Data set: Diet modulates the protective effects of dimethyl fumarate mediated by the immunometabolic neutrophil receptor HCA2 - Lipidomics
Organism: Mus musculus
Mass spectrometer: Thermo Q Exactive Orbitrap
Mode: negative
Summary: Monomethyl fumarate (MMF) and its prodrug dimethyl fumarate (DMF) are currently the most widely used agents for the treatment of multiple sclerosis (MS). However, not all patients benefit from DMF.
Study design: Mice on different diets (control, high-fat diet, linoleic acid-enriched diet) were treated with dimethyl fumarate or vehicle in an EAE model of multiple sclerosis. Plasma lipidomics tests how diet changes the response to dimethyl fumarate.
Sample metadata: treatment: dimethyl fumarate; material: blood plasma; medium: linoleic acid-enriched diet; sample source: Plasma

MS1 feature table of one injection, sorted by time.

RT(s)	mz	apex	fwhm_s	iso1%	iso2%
583	1631.105	5.9e5	22	142	67
583	1574.136	5.9e5	25	104	-
583	912.572	4.4e5	15	-	-
583	2530.692	3.9e5	25	-	-
583	2570.688	3.0e5	14	-	-
583	2602.652	2.7e5	11	-	-
583	2466.696	2.4e5	39	-	-
583	2516.718	2.4e5	25	-	-
583	967.553	2.3e5	25	-	-
583	2553.654	2.1e5	29	-	-
583	2532.682	1.9e5	36	-	-
583	2482.684	1.4e5	46	-	-
587	1021.524	5.7e5	22	50	-
587	892.607	3.0e5	25	-	-
587	1658.131	2.8e5	29	-	-
587	2572.686	2.3e5	29	63	-
587	1787.130	2.3e5	18	134	-
587	2615.674	1.7e5	28	-	-
587	2628.674	1.7e5	34	-	-
587	899.620	1.7e5	18	-	-
587	2647.637	1.6e5	18	-	-
587	808.512	1.5e5	27	-	-
587	2535.691	1.4e5	18	-	-
587	2612.646	1.3e5	22	-	-
590	946.579	9.8e5	22	-	-
590	1707.154	6.8e5	32	64	-
590	1600.151	5.4e5	25	108	53
590	1730.155	4.0e5	29	110	86
590	676.529	3.7e5	18	-	-
590	782.533	3.6e5	22	-	-
590	869.611	3.4e5	18	-	-
590	1805.101	2.4e5	25	113	84
590	844.562	2.3e5	21	-	-
590	1053.464	1.8e5	22	-	-
590	1832.120	1.5e5	23	-	-
590	1089.515	1.4e5	20	-	-
590	854.662	1.3e5	20	-	-
593	780.556	8.4e5	14	36	-
593	1625.158	5.1e5	32	-	-
593	1748.124	5.0e5	17	81	-
